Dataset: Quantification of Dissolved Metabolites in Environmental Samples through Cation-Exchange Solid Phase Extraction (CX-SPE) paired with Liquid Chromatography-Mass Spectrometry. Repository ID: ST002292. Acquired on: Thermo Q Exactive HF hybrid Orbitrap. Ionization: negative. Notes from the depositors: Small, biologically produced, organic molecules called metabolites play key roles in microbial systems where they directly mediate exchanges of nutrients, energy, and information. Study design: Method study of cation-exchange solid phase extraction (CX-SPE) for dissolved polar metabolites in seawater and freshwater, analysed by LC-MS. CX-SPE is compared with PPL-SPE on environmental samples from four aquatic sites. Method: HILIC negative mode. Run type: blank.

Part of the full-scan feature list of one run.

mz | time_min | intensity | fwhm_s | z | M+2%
146.054 | 19.32 | 1.2e5 | 19 | - | -
212.236 | 19.32 | 5.2e4 | 21 | - | -
201.089 | 19.32 | 5.1e4 | 28 | - | -
163.051 | 19.32 | 4.7e4 | 50 | - | -
192.089 | 19.32 | 4.1e4 | 68 | - | -
149.071 | 19.32 | 4.0e4 | 37 | - | -
252.101 | 19.32 | 4.0e4 | 24 | - | -
215.068 | 19.32 | 3.9e4 | 43 | - | -
178.081 | 19.32 | 3.9e4 | 16 | - | -
312.902 | 19.32 | 3.4e4 | 46 | - | -
212.018 | 19.34 | 6.5e4 | 37 | - | -
229.073 | 19.34 | 3.8e4 | 29 | - | -
79.956 | 19.34 | 3.4e4 | 26 | - | -
114.935 | 19.35 | 8.9e4 | 17 | - | -
176.065 | 19.35 | 4.6e4 | 41 | - | -
227.021 | 19.35 | 4.4e4 | 21 | - | -
257.080 | 19.35 | 3.6e4 | 14 | - | -
146.035 | 19.37 | 2.0e5 | 62 | - | -
104.024 | 19.37 | 1.3e5 | 14 | - | -
225.089 | 19.37 | 1.1e5 | 26 | - | -
117.020 | 19.37 | 1.1e5 | 7 | - | -
243.100 | 19.37 | 9.0e4 | 10 | - | -
155.036 | 19.37 | 8.4e4 | 9 | - | -
66.017 | 19.37 | 6.1e4 | 11 | - | -
187.073 | 19.37 | 4.8e4 | 14 | - | -
267.100 | 19.37 | 4.5e4 | 31 | - | -
109.003 | 19.37 | 4.3e4 | 21 | - | -
152.082 | 19.37 | 4.2e4 | 38 | - | -
93.019 | 19.37 | 4.1e4 | 17 | - | -
190.081 | 19.37 | 3.7e4 | 39 | - | -
121.003 | 19.37 | 3.5e4 | 21 | - | -
217.084 | 19.37 | 3.4e4 | 27 | - | -
110.037 | 19.37 | 3.4e4 | 18 | - | -
89.013 | 19.38 | 2.1e5 | 46 | - | -
370.864 | 19.38 | 4.8e4 | 15 | - | -
227.069 | 19.38 | 4.5e4 | 19 | - | -
174.042 | 19.38 | 4.4e4 | 30 | - | -
253.085 | 19.38 | 4.3e4 | 60 | - | -
259.095 | 19.38 | 4.1e4 | 22 | - | -
258.100 | 19.38 | 4.1e4 | 27 | - | -
181.052 | 19.38 | 4.1e4 | 11 | - | -
346.873 | 19.38 | 3.5e4 | 24 | - | -
211.063 | 19.38 | 3.4e4 | 31 | - | -
96.032 | 19.40 | 3.5e4 | 52 | - | -
123.901 | 19.42 | 1.3e5 | 185 | - | -
103.029 | 19.42 | 3.7e4 | 15 | - | -
186.042 | 19.42 | 3.6e4 | 10 | - | -
187.081 | 19.42 | 3.6e4 | 27 | - | -
215.010 | 19.43 | 8.5e4 | 15 | - | -
170.996 | 19.43 | 3.7e4 | 21 | - | -
223.083 | 19.43 | 3.3e4 | 7 | - | -
139.006 | 19.47 | 5.5e4 | 16 | - | -
61.036 | 19.48 | 7.1e4 | 13 | - | -
157.011 | 19.48 | 7.1e4 | 16 | - | -
96.987 | 19.48 | 4.7e4 | 126 | - | -
139.062 | 19.48 | 4.6e4 | 37 | - | -
227.024 | 19.48 | 4.6e4 | 6 | - | -
112.051 | 19.48 | 4.3e4 | 41 | - | -
195.052 | 19.50 | 5.1e4 | 27 | - | -
125.899 | 19.50 | 4.9e4 | 24 | - | -
188.082 | 19.50 | 4.8e4 | 34 | - | -
96.027 | 19.50 | 3.6e4 | 15 | - | -
258.922 | 19.50 | 3.4e4 | 17 | - | -
269.116 | 19.53 | 3.8e4 | 51 | - | -
238.109 | 19.58 | 4.2e4 | 5 | - | -
256.085 | 19.60 | 3.9e4 | 32 | - | -
141.000 | 19.61 | 1.3e5 | 29 | - | -
117.019 | 19.65 | 8.0e4 | 11 | - | -
124.014 | 19.65 | 4.6e4 | 31 | - | -
188.082 | 19.65 | 3.4e4 | 20 | - | -
191.020 | 19.65 | 3.3e4 | 13 | - | -
328.925 | 19.66 | 7.6e4 | 191 | - | -
61.027 | 19.66 | 6.9e4 | 11 | - | -
227.021 | 19.68 | 5.0e4 | 13 | - | -
61.004 | 19.68 | 4.5e4 | 9 | - | -
414.846 | 19.71 | 3.3e4 | 15 | - | -
204.913 | 19.73 | 5.6e4 | 14 | - | -
231.089 | 19.73 | 4.0e4 | 36 | - | -
61.017 | 19.75 | 1.6e5 | 23 | - | -
117.020 | 19.75 | 1.0e5 | 6 | - | -
137.054 | 19.75 | 8.2e4 | 8 | - | -
212.132 | 19.75 | 6.4e4 | 29 | - | -
85.003 | 19.75 | 4.5e4 | 23 | - | -
66.017 | 19.75 | 4.4e4 | 11 | - | -
124.059 | 19.75 | 4.3e4 | 8 | - | -
223.083 | 19.75 | 3.4e4 | 12 | - | -
93.019 | 19.76 | 3.9e4 | 35 | - | -
204.053 | 19.76 | 3.9e4 | 11 | - | -
254.105 | 19.76 | 3.4e4 | 11 | - | -
203.093 | 19.78 | 1.2e5 | 109 | - | -
101.035 | 19.78 | 8.6e4 | 54 | - | -
227.105 | 19.78 | 4.2e4 | 18 | - | -
163.070 | 19.78 | 3.7e4 | 18 | - | -
212.236 | 19.78 | 3.7e4 | 20 | - | -
155.946 | 19.78 | 3.6e4 | 38 | - | -
61.017 | 19.79 | 2.3e5 | 8 | - | -
231.100 | 19.79 | 3.4e4 | 17 | - | -
376.861 | 19.81 | 5.1e4 | 60 | - | -
310.878 | 19.83 | 3.9e4 | 34 | - | -
117.019 | 19.86 | 6.9e4 | 6 | - | -
